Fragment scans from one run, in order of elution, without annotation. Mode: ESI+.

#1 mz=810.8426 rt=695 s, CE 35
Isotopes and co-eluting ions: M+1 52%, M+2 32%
Mz=810.8429, abundance=100 / Mz=766.8149, abundance=2 /
Mz=90.0957, abundance=2 / Mz=793.6149, abundance=2 /
Mz=90.0922, abundance=1 / Mz=325.3322, abundance=1

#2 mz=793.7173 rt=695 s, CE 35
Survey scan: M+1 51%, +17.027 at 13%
Mz=777.6183, abundance=100 / Mz=523.4644, abundance=19 /
Mz=521.4521, abundance=17 / Mz=522.4605, abundance=16 /
Mz=551.4947, abundance=16 / Mz=549.4808, abundance=13 /
Mz=495.4390, abundance=11 / Mz=776.6309, abundance=11 /
Mz=520.4440, abundance=10 / Mz=579.5244, abundance=7 /
Mz=770.3808, abundance=6 / Mz=299.0166, abundance=5 /
Mz=309.9889, abundance=5 / Mz=290.6905, abundance=5

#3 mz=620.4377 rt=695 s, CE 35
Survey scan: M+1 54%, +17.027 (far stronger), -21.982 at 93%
Mz=620.4407, abundance=100 / Mz=89.0597, abundance=49 /
Mz=603.4111, abundance=41 / Mz=133.0856, abundance=37 /
Mz=233.1902, abundance=22 / Mz=277.2166, abundance=16 /
Mz=326.8068, abundance=15 / Mz=231.9056, abundance=14 /
Mz=313.7577, abundance=14 / Mz=344.0971, abundance=14 /
Mz=314.2513, abundance=13

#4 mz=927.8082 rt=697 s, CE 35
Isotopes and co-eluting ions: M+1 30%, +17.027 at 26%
Mz=927.8103, abundance=100 / Mz=673.2347, abundance=63 /
Mz=917.7146, abundance=53 / Mz=180.7959, abundance=46 /
Mz=212.7767, abundance=45 / Mz=95.0422, abundance=23

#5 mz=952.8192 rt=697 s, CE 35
Mz=133.0859, abundance=100 / Mz=910.6717, abundance=65 /
Mz=304.9404, abundance=62 / Mz=369.3527, abundance=62 /
Mz=707.7394, abundance=58 / Mz=296.1434, abundance=57 /
Mz=221.0873, abundance=55 / Mz=325.3744, abundance=54 /
Mz=590.6187, abundance=53 / Mz=731.8516, abundance=52 /
Mz=158.9399, abundance=49 / Mz=152.1830, abundance=46 /
Mz=109.1489, abundance=44 / Mz=135.1813, abundance=42

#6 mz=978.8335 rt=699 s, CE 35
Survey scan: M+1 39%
Mz=369.3540, abundance=100 / Mz=562.9894, abundance=84 /
Mz=447.9579, abundance=84 / Mz=312.1803, abundance=78 /
Mz=618.3996, abundance=77 / Mz=417.7904, abundance=76 /
Mz=510.3434, abundance=75 / Mz=496.4406, abundance=75 /
Mz=165.8013, abundance=73 / Mz=264.9652, abundance=69 /
Mz=162.0622, abundance=59 / Mz=163.2011, abundance=58 /
Mz=121.1253, abundance=56 / Mz=109.1010, abundance=48

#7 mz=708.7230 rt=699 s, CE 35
Mz=495.2706, abundance=100 / Mz=663.4597, abundance=78 /
Mz=690.7183, abundance=75 / Mz=551.3333, abundance=47 /
Mz=439.2075, abundance=47 / Mz=607.3961, abundance=46 /
Mz=383.1446, abundance=37 / Mz=327.0808, abundance=20 /
Mz=708.7282, abundance=15 / Mz=340.3609, abundance=11 /
Mz=368.3927, abundance=9 / Mz=396.4244, abundance=7 /
Mz=312.3285, abundance=7 / Mz=227.2024, abundance=6

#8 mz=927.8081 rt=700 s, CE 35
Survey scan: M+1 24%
Mz=871.1752, abundance=100 / Mz=286.2434, abundance=91 /
Mz=210.8900, abundance=88 / Mz=482.4058, abundance=88 /
Mz=314.8956, abundance=87 / Mz=426.9890, abundance=86 /
Mz=816.6571, abundance=84 / Mz=163.1775, abundance=73 /
Mz=143.1080, abundance=62 / Mz=121.0795, abundance=59

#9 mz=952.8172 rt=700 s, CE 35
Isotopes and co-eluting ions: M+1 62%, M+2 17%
Mz=708.1585, abundance=100 / Mz=239.1133, abundance=83 /
Mz=308.1739, abundance=82 / Mz=133.0859, abundance=82 /
Mz=668.2281, abundance=81 / Mz=202.0449, abundance=81 /
Mz=224.8673, abundance=70 / Mz=153.8459, abundance=66 /
Mz=138.9973, abundance=64 / Mz=111.9903, abundance=63 /
Mz=95.0094, abundance=39

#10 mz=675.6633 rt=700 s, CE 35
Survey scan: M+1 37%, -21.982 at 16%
Mz=675.6633, abundance=100 / Mz=89.0595, abundance=1 /
Mz=262.0529, abundance=1 / Mz=377.4554, abundance=1 /
Mz=174.9703, abundance=1 / Mz=96.8707, abundance=1 /
Mz=363.4478, abundance=1 / Mz=655.6050, abundance=1 /
Mz=88.8861, abundance=1

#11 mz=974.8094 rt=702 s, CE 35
Mz=286.7451, abundance=100 / Mz=422.1677, abundance=93 /
Mz=311.3100, abundance=86 / Mz=706.7911, abundance=83 /
Mz=600.2198, abundance=81 / Mz=399.6930, abundance=77 /
Mz=144.9057, abundance=60 / Mz=135.0851, abundance=60

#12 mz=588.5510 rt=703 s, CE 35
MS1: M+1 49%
Mz=588.5520, abundance=100 / Mz=133.0860, abundance=2 /
Mz=252.1458, abundance=2 / Mz=180.1575, abundance=1 /
Mz=492.0597, abundance=1 / Mz=576.5519, abundance=1 /
Mz=373.8773, abundance=1

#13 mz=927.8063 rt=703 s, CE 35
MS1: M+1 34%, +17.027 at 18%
Mz=738.8419, abundance=100 / Mz=548.5077, abundance=95 /
Mz=259.7476, abundance=86 / Mz=217.0391, abundance=86 /
Mz=265.8592, abundance=82 / Mz=309.3074, abundance=80 /
Mz=161.0625, abundance=72 / Mz=116.1080, abundance=70

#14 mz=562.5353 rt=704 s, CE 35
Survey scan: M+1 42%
Mz=562.5350, abundance=100 / Mz=89.0596, abundance=2 /
Mz=133.0858, abundance=1 / Mz=87.0440, abundance=1 /
Mz=249.8433, abundance=1 / Mz=165.8680, abundance=1 /
Mz=133.8610, abundance=1 / Mz=264.9696, abundance=1 /
Mz=286.0685, abundance=1 / Mz=401.0080, abundance=1 /
Mz=75.8863, abundance=1

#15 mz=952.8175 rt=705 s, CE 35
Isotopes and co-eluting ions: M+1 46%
Mz=494.3942, abundance=100 / Mz=605.5468, abundance=93 /
Mz=693.8978, abundance=83 / Mz=293.9355, abundance=76 /
Mz=604.5383, abundance=75 / Mz=121.9917, abundance=56 /
Mz=146.0209, abundance=55 / Mz=132.9306, abundance=49 /
Mz=118.9950, abundance=47 / Mz=95.0262, abundance=45

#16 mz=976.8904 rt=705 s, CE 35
Mz=658.0186, abundance=100 / Mz=574.1967, abundance=97 /
Mz=827.4780, abundance=88 / Mz=368.4389, abundance=82 /
Mz=291.1303, abundance=77 / Mz=170.1460, abundance=69 /
Mz=145.1015, abundance=66 / Mz=154.9251, abundance=63

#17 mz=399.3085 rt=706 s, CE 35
Mz=399.3088, abundance=100 / Mz=296.2949, abundance=34 /
Mz=111.0440, abundance=23 / Mz=101.0597, abundance=22 /
Mz=172.0617, abundance=16 / Mz=251.2755, abundance=14 /
Mz=102.1026, abundance=13 / Mz=64.9203, abundance=12 /
Mz=100.8728, abundance=11

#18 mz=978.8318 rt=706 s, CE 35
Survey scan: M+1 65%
Mz=155.0501, abundance=100 / Mz=347.8803, abundance=93 /
Mz=453.9142, abundance=92 / Mz=226.1617, abundance=89 /
Mz=306.1824, abundance=88 / Mz=310.1347, abundance=83 /
Mz=191.7980, abundance=81 / Mz=159.0364, abundance=78 /
Mz=125.0506, abundance=63 / Mz=120.8595, abundance=60 /
Mz=112.9553, abundance=56 / Mz=108.9184, abundance=53 /
Mz=103.9097, abundance=50

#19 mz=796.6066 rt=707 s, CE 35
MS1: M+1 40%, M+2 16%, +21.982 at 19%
Mz=796.6077, abundance=100 / Mz=368.3329, abundance=21 /
Mz=779.6360, abundance=11 / Mz=441.2836, abundance=5 /
Mz=401.2885, abundance=3 / Mz=227.2004, abundance=3 /
Mz=130.0650, abundance=3 / Mz=398.2880, abundance=2 /
Mz=665.5325, abundance=2 / Mz=525.3646, abundance=2 /
Mz=510.3388, abundance=2 / Mz=778.7704, abundance=2 /
Mz=757.5386, abundance=2 / Mz=551.4982, abundance=1

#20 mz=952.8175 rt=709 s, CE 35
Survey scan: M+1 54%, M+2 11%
Mz=910.6639, abundance=100 / Mz=419.1862, abundance=73 /
Mz=836.9903, abundance=68 / Mz=322.1637, abundance=67 /
Mz=448.7249, abundance=64 / Mz=288.9399, abundance=64 /
Mz=128.9843, abundance=63 / Mz=163.0662, abundance=58 /
Mz=107.9414, abundance=45 / Mz=127.9837, abundance=44 /
Mz=125.8896, abundance=44 / Mz=130.1196, abundance=42 /
Mz=105.0697, abundance=40 / Mz=103.8844, abundance=40

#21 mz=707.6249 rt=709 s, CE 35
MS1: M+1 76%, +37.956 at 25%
Mz=130.0661, abundance=100 / Mz=368.3351, abundance=82 /
Mz=340.3032, abundance=71

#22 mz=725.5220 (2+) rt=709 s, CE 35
Mz=173.4604, abundance=100 / Mz=133.0859, abundance=41 /
Mz=177.1121, abundance=30 / Mz=221.1385, abundance=16 /
Mz=134.0895, abundance=10 / Mz=708.7343, abundance=10 /
Mz=887.6839, abundance=9 / Mz=632.4346, abundance=9 /
Mz=992.5600, abundance=9 / Mz=385.3684, abundance=9 /
Mz=576.1567, abundance=8 / Mz=431.0729, abundance=8 /
Mz=655.1796, abundance=8 / Mz=375.3143, abundance=7

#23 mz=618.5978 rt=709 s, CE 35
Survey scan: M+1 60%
Mz=618.5973, abundance=100 / Mz=173.4610, abundance=1

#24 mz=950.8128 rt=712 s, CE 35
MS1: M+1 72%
Mz=603.5342, abundance=100 / Mz=133.0859, abundance=68 /
Mz=493.3892, abundance=68 / Mz=109.1011, abundance=64 /
Mz=292.1189, abundance=57 / Mz=326.2118, abundance=53 /
Mz=177.1125, abundance=49 / Mz=308.3188, abundance=48 /
Mz=323.1777, abundance=48 / Mz=328.0705, abundance=48 /
Mz=186.9812, abundance=46 / Mz=155.0540, abundance=45 /
Mz=95.0855, abundance=28

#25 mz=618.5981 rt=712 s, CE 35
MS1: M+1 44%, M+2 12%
Mz=618.5972, abundance=100 / Mz=173.4586, abundance=3

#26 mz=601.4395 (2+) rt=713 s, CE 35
Mz=173.4565, abundance=100 / Mz=173.4660, abundance=79 /
Mz=133.0858, abundance=53 / Mz=177.1123, abundance=36 /
Mz=603.4088, abundance=17 / Mz=777.9564, abundance=16 /
Mz=448.1034, abundance=14 / Mz=221.1385, abundance=13 /
Mz=134.0890, abundance=13 / Mz=836.5503, abundance=13 /
Mz=417.2625, abundance=12 / Mz=379.8377, abundance=12 /
Mz=333.0312, abundance=12 / Mz=240.0653, abundance=11

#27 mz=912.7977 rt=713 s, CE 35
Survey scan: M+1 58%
Mz=565.5182, abundance=100 / Mz=481.3867, abundance=60 /
Mz=467.3734, abundance=49 / Mz=637.2602, abundance=48 /
Mz=448.9511, abundance=46 / Mz=823.2185, abundance=45 /
Mz=567.2721, abundance=43 / Mz=717.5965, abundance=40 /
Mz=427.7241, abundance=39 / Mz=173.0586, abundance=37 /
Mz=148.9778, abundance=33 / Mz=122.9497, abundance=29 /
Mz=100.1193, abundance=28

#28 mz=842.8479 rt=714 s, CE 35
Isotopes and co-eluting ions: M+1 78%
Mz=842.8474, abundance=100 / Mz=738.7861, abundance=2 /
Mz=369.3518, abundance=1 / Mz=105.0697, abundance=1

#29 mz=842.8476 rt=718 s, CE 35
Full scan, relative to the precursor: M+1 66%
Mz=842.8477, abundance=100 / Mz=738.7859, abundance=1 /
Mz=369.3510, abundance=1 / Mz=797.6431, abundance=1 /
Mz=105.0697, abundance=1 / Mz=779.6292, abundance=1 /
Mz=561.8936, abundance=1 / Mz=803.5643, abundance=1 /
Mz=394.9524, abundance=1 / Mz=674.2418, abundance=1 /
Mz=272.1394, abundance=1 / Mz=417.9325, abundance=1 /
Mz=193.2171, abundance=1

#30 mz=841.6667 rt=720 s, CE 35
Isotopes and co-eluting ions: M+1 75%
Mz=841.6680, abundance=100 / Mz=575.5104, abundance=11 /
Mz=201.9930, abundance=9 / Mz=638.1365, abundance=9 /
Mz=133.0861, abundance=8 / Mz=127.1709, abundance=7 /
Mz=118.9879, abundance=7 / Mz=113.1132, abundance=6 /
Mz=93.9034, abundance=5 / Mz=93.0006, abundance=5

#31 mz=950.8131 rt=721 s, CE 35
Mz=789.9714, abundance=100 / Mz=134.8735, abundance=92 /
Mz=288.0619, abundance=88 / Mz=594.1317, abundance=85 /
Mz=639.6986, abundance=84 / Mz=221.9010, abundance=83 /
Mz=365.9977, abundance=82 / Mz=362.4489, abundance=81 /
Mz=310.0712, abundance=80 / Mz=250.2399, abundance=79 /
Mz=469.3833, abundance=76 / Mz=124.9093, abundance=69 /
Mz=137.0043, abundance=66

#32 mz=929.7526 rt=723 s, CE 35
Mz=929.7607, abundance=100 / Mz=557.5110, abundance=83 /
Mz=426.1281, abundance=75 / Mz=594.3990, abundance=75 /
Mz=895.2695, abundance=71 / Mz=334.0944, abundance=69 /
Mz=242.0869, abundance=64 / Mz=162.2088, abundance=57 /
Mz=180.0936, abundance=52 / Mz=112.0906, abundance=42 /
Mz=99.8907, abundance=39 / Mz=99.0160, abundance=38 /
Mz=101.1165, abundance=36

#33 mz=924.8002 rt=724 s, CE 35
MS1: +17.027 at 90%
Mz=627.5352, abundance=100 / Mz=599.5040, abundance=52 /
Mz=601.5195, abundance=26 / Mz=625.5198, abundance=22 /
Mz=95.0854, abundance=19 / Mz=907.7729, abundance=12 /
Mz=133.0859, abundance=11 / Mz=629.5510, abundance=8 /
Mz=107.0856, abundance=7 / Mz=174.8917, abundance=7 /
Mz=292.0682, abundance=6 / Mz=360.8246, abundance=6 /
Mz=135.1166, abundance=6 / Mz=494.8713, abundance=6

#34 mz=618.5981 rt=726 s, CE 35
Mz=618.5975, abundance=100 / Mz=480.2809, abundance=1 /
Mz=89.0595, abundance=1 / Mz=131.8264, abundance=1 /
Mz=129.0646, abundance=1

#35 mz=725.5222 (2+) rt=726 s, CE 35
Mz=133.0858, abundance=100 / Mz=173.4593, abundance=69 /
Mz=177.1121, abundance=44 / Mz=221.1383, abundance=30 /
Mz=199.1252, abundance=26 / Mz=707.7249, abundance=18 /
Mz=341.3420, abundance=17 / Mz=717.5065, abundance=15 /
Mz=353.2180, abundance=15 / Mz=725.5230, abundance=14 /
Mz=717.0084, abundance=13 / Mz=960.5986, abundance=12 /
Mz=1212.8749, abundance=12 / Mz=1080.7924, abundance=11

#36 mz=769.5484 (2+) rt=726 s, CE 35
Mz=133.0858, abundance=100 / Mz=177.1120, abundance=45 /
Mz=769.5460, abundance=35 / Mz=173.4576, abundance=34 /
Mz=221.1385, abundance=24 / Mz=761.0320, abundance=18 /
Mz=147.3542, abundance=18 / Mz=341.3430, abundance=15 /
Mz=385.3676, abundance=13 / Mz=147.3641, abundance=12 /
Mz=265.1637, abundance=12 / Mz=229.6508, abundance=11 /
Mz=761.5421, abundance=10 / Mz=309.1908, abundance=10

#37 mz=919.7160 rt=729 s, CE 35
Mz=919.7162, abundance=100 / Mz=255.2157, abundance=15 /
Mz=215.7602, abundance=14 / Mz=163.9690, abundance=12 /
Mz=132.0970, abundance=12 / Mz=170.1536, abundance=12 /
Mz=136.1463, abundance=11 / Mz=131.9426, abundance=10 /
Mz=132.1340, abundance=10 / Mz=106.1268, abundance=10 /
Mz=120.8340, abundance=9 / Mz=120.0801, abundance=9 /
Mz=111.0878, abundance=8 / Mz=93.0100, abundance=8

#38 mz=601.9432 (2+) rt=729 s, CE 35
Mz=133.0858, abundance=100 / Mz=173.4623, abundance=47 /
Mz=177.1121, abundance=44 / Mz=147.3559, abundance=25 /
Mz=221.1385, abundance=19 / Mz=417.2597, abundance=18 /
Mz=147.3659, abundance=15 / Mz=416.2593, abundance=15 /
Mz=134.0894, abundance=13 / Mz=117.0909, abundance=9 /
Mz=585.4489, abundance=9 / Mz=131.0702, abundance=8 /
Mz=984.1906, abundance=8 / Mz=753.0336, abundance=8

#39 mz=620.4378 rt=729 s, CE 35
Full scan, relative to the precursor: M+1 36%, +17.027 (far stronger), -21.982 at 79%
Mz=620.4416, abundance=100 / Mz=89.0596, abundance=76 /
Mz=133.0858, abundance=59 / Mz=603.4137, abundance=47 /
Mz=277.2155, abundance=42 / Mz=233.1902, abundance=38 /
Mz=227.2008, abundance=34 / Mz=239.1494, abundance=21 /
Mz=121.0646, abundance=20

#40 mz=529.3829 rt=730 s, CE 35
Mz=89.0596, abundance=100 / Mz=133.0857, abundance=50 /
Mz=295.0848, abundance=49 / Mz=157.0692, abundance=47 /
Mz=296.8448, abundance=44 / Mz=405.0595, abundance=43 /
Mz=480.5403, abundance=39 / Mz=220.1178, abundance=39 /
Mz=287.9065, abundance=39 / Mz=187.8474, abundance=37

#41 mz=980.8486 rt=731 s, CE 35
Mz=369.3522, abundance=100 / Mz=892.5478, abundance=35 /
Mz=239.8002, abundance=31 / Mz=367.3436, abundance=31 /
Mz=419.6582, abundance=28 / Mz=116.0858, abundance=23

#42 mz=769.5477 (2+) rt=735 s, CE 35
Mz=133.0858, abundance=100 / Mz=177.1121, abundance=41 /
Mz=173.4564, abundance=38 / Mz=173.4658, abundance=33 /
Mz=221.1384, abundance=28 / Mz=769.5461, abundance=18 /
Mz=341.3420, abundance=17 / Mz=385.3689, abundance=14 /
Mz=1005.6313, abundance=10 / Mz=1048.6437, abundance=10 /
Mz=761.0313, abundance=10 / Mz=1212.8704, abundance=9 /
Mz=131.0702, abundance=9 / Mz=1257.8998, abundance=9

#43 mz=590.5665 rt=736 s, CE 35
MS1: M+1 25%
Mz=590.5668, abundance=100 / Mz=269.1050, abundance=1 /
Mz=314.2184, abundance=1 / Mz=497.1066, abundance=1 /
Mz=247.0361, abundance=1 / Mz=141.9469, abundance=1

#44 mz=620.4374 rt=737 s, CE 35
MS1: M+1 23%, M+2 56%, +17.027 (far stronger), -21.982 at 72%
Mz=620.4406, abundance=100 / Mz=89.0597, abundance=69 /
Mz=603.4127, abundance=63 / Mz=133.0860, abundance=57 /
Mz=233.1898, abundance=41 / Mz=277.2171, abundance=37 /
Mz=227.2004, abundance=35 / Mz=491.2864, abundance=26 /
Mz=93.0114, abundance=21 / Mz=292.3368, abundance=20 /
Mz=121.0648, abundance=20 / Mz=164.0188, abundance=19 /
Mz=210.1443, abundance=18

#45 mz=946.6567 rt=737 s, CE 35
Mz=607.8247, abundance=100 / Mz=611.5062, abundance=90 /
Mz=400.3268, abundance=84 / Mz=497.3441, abundance=84 /
Mz=261.2377, abundance=82 / Mz=133.0862, abundance=78 /
Mz=221.0311, abundance=78 / Mz=262.0196, abundance=76 /
Mz=161.8916, abundance=73 / Mz=152.9690, abundance=67 /
Mz=136.1239, abundance=59

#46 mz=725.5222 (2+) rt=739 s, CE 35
Mz=173.4618, abundance=100 / Mz=133.0859, abundance=83 /
Mz=177.1123, abundance=45 / Mz=221.1384, abundance=30 /
Mz=725.5196, abundance=24 / Mz=341.3417, abundance=20 /
Mz=717.5114, abundance=19 / Mz=353.2173, abundance=18 /
Mz=199.1254, abundance=15 / Mz=265.1649, abundance=12 /
Mz=1124.8198, abundance=11 / Mz=591.3665, abundance=11 /
Mz=855.5182, abundance=10 / Mz=1213.8821, abundance=10

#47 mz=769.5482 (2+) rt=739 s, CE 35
Mz=133.0858, abundance=100 / Mz=173.4651, abundance=71 /
Mz=173.4555, abundance=54 / Mz=177.1122, abundance=45 /
Mz=221.1384, abundance=28 / Mz=769.5428, abundance=21 /
Mz=761.5342, abundance=16 / Mz=385.3685, abundance=14 /
Mz=341.3438, abundance=14 / Mz=199.1257, abundance=13 /
Mz=1065.3667, abundance=11 / Mz=309.1909, abundance=11 /
Mz=1004.6273, abundance=10 / Mz=161.1172, abundance=10

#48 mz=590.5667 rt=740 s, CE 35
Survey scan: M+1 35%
Mz=590.5665, abundance=100 / Mz=239.2876, abundance=1 /
Mz=284.1023, abundance=1 / Mz=296.9109, abundance=1 /
Mz=105.8831, abundance=1

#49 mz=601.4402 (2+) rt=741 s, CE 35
Mz=173.4627, abundance=100 / Mz=603.5619, abundance=38 /
Mz=133.0859, abundance=28 / Mz=860.7848, abundance=9 /
Mz=243.9250, abundance=9 / Mz=417.2619, abundance=9 /
Mz=424.2956, abundance=8 / Mz=563.8846, abundance=8 /
Mz=359.6141, abundance=8 / Mz=270.3021, abundance=8 /
Mz=426.4957, abundance=8 / Mz=233.1538, abundance=8 /
Mz=164.5002, abundance=7 / Mz=369.0013, abundance=7

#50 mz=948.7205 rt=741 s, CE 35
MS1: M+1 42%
Mz=902.9059, abundance=100 / Mz=133.0860, abundance=82 /
Mz=932.6977, abundance=80 / Mz=239.9393, abundance=73 /
Mz=192.2110, abundance=72 / Mz=265.0669, abundance=71 /
Mz=275.0935, abundance=70 / Mz=141.0061, abundance=57 /
Mz=144.9827, abundance=55 / Mz=123.1624, abundance=51 /
Mz=107.9995, abundance=48

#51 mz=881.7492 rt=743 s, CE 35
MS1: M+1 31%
Mz=881.7477, abundance=100 / Mz=598.4891, abundance=3 /
Mz=599.4924, abundance=2 / Mz=577.5107, abundance=2 /
Mz=97.9741, abundance=2 / Mz=97.9710, abundance=2 /
Mz=95.0854, abundance=2 / Mz=876.9092, abundance=1 /
Mz=191.1426, abundance=1 / Mz=315.1996, abundance=1 /
Mz=382.2066, abundance=1 / Mz=273.8199, abundance=1 /
Mz=234.8584, abundance=1 / Mz=214.7657, abundance=1

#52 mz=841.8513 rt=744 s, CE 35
Mz=675.7648, abundance=100 / Mz=822.6862, abundance=99 /
Mz=351.2149, abundance=93 / Mz=222.9466, abundance=81 /
Mz=103.0264, abundance=63 / Mz=122.0010, abundance=60 /
Mz=102.0828, abundance=45

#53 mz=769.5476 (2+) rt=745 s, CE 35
Mz=133.0858, abundance=100 / Mz=173.4579, abundance=82 /
Mz=177.1122, abundance=49 / Mz=769.5429, abundance=28 /
Mz=341.3415, abundance=18 / Mz=165.0912, abundance=16 /
Mz=221.1386, abundance=16 / Mz=243.1521, abundance=13 /
Mz=385.3697, abundance=13 / Mz=173.4673, abundance=12 /
Mz=309.1907, abundance=12 / Mz=761.5385, abundance=12 /
Mz=265.1645, abundance=11 / Mz=761.0315, abundance=10

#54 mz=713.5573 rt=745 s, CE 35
Mz=443.2695, abundance=100 / Mz=85.1014, abundance=66 /
Mz=133.0867, abundance=50 / Mz=89.0601, abundance=48 /
Mz=517.4015, abundance=28 / Mz=418.8380, abundance=26 /
Mz=98.0405, abundance=26

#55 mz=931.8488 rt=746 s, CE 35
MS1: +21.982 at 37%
Mz=100.1119, abundance=100 / Mz=790.3612, abundance=94 /
Mz=554.9221, abundance=78 / Mz=198.8427, abundance=77 /
Mz=639.8461, abundance=77 / Mz=439.1745, abundance=76 /
Mz=331.1473, abundance=76 / Mz=133.0858, abundance=70 /
Mz=170.0235, abundance=67 / Mz=170.0025, abundance=63 /
Mz=147.1556, abundance=63 / Mz=104.9683, abundance=56 /
Mz=120.8723, abundance=55

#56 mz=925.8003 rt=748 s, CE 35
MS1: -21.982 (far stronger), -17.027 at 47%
Mz=578.5223, abundance=100 / Mz=577.5206, abundance=45 /
Mz=652.5367, abundance=41 / Mz=626.5245, abundance=37 /
Mz=910.2034, abundance=24 / Mz=557.3260, abundance=24 /
Mz=95.0854, abundance=22 / Mz=622.6228, abundance=20 /
Mz=501.3939, abundance=20 / Mz=193.1042, abundance=19 /
Mz=357.0982, abundance=19 / Mz=439.4516, abundance=19 /
Mz=227.2356, abundance=18 / Mz=287.7939, abundance=17

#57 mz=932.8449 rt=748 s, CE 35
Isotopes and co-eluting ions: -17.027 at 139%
Mz=512.4321, abundance=100 / Mz=576.0965, abundance=94 /
Mz=652.3270, abundance=81 / Mz=493.4090, abundance=74 /
Mz=331.7307, abundance=72 / Mz=102.0912, abundance=71 /
Mz=224.0224, abundance=69 / Mz=152.0126, abundance=65 /
Mz=124.0759, abundance=59 / Mz=98.1234, abundance=36

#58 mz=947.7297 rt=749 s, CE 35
Mz=879.7405, abundance=100 / Mz=597.4819, abundance=4 /
Mz=873.4401, abundance=4 / Mz=733.0987, abundance=3 /
Mz=828.1905, abundance=3 / Mz=575.5040, abundance=3 /
Mz=717.6143, abundance=3 / Mz=689.4300, abundance=3 /
Mz=455.7762, abundance=3 / Mz=503.1544, abundance=3 /
Mz=706.7125, abundance=3 / Mz=422.1883, abundance=3 /
Mz=193.0629, abundance=3 / Mz=246.9931, abundance=3

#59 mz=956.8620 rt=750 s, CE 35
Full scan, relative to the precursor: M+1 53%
Mz=100.1119, abundance=100 / Mz=949.4089, abundance=47 /
Mz=323.0884, abundance=34 / Mz=496.0029, abundance=34 /
Mz=858.6279, abundance=34 / Mz=821.4190, abundance=32 /
Mz=215.0643, abundance=28 / Mz=148.8376, abundance=26 /
Mz=139.9221, abundance=24 / Mz=135.8365, abundance=23

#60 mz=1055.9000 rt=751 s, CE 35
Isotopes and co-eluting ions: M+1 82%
Mz=421.2017, abundance=100 / Mz=785.6072, abundance=91 /
Mz=477.2640, abundance=70 / Mz=533.3263, abundance=53 /
Mz=271.0964, abundance=43 / Mz=365.1392, abundance=39 /
Mz=375.1962, abundance=38 / Mz=319.1329, abundance=37 /
Mz=337.1436, abundance=21 / Mz=431.2584, abundance=19 /
Mz=393.2069, abundance=17 / Mz=757.6128, abundance=16 /
Mz=403.1907, abundance=16 / Mz=347.1281, abundance=16

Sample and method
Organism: Homo sapiens
Instrument: Obitrap ID-X Tribrid
Study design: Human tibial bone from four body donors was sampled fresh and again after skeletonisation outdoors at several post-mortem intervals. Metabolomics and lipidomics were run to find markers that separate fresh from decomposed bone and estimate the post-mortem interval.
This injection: time: 834 days post-mortem; method: reversed-phase C18, positive ESI, lipidomics; material: tibial bone; decomposition stage: Skeletonised; clinical group: deceased body donor
Project: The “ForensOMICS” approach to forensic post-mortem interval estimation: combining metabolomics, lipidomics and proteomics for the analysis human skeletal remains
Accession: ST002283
